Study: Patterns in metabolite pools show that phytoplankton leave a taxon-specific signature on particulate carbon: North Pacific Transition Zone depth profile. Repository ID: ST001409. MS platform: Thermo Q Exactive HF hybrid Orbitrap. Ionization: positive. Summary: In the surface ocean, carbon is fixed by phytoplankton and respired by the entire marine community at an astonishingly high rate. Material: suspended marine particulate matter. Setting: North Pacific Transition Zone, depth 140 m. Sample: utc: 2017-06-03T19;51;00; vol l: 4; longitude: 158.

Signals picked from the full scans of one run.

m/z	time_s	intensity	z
269.035	355	3.6e4	-
174.136	356	2.4e5	-
222.149	356	5.2e4	-
187.004	357	9.4e4	-
218.139	357	4.6e4	-
339.621	357	4.2e4	-
249.185	357	3.8e4	-
193.144	357	3.7e4	-
209.103	357	3.3e4	-
396.036	357	3.3e4	-
124.112	358	4.5e4	-
262.144	359	4.0e4	-
174.112	360	3.9e4	-
133.076	360	3.5e4	-
336.181	360	8.8e4	-
154.061	360	3.9e4	-
203.129	361	3.5e4	-
107.049	362	4.9e4	-
177.102	362	3.6e4	-
121.076	362	3.5e4	-
315.043	363	3.9e4	-
191.129	363	3.7e4	-
214.127	363	3.3e4	-
186.113	364	3.8e4	-
97.065	364	3.7e4	-
158.154	365	4.7e4	-
656.253	369	1.4e5	1
366.210	370	3.7e4	-
156.113	370	3.5e4	-
136.022	370	3.2e4	-
112.059	370	3.2e4	-
244.263	371	4.4e4	-
240.123	371	4.3e4	-
244.133	371	3.8e4	-
192.123	371	1.2e5	-
122.547	372	3.7e4	-
126.055	372	3.3e4	-
247.166	374	1.6e5	-
193.144	374	3.6e4	-
189.002	375	4.0e4	-
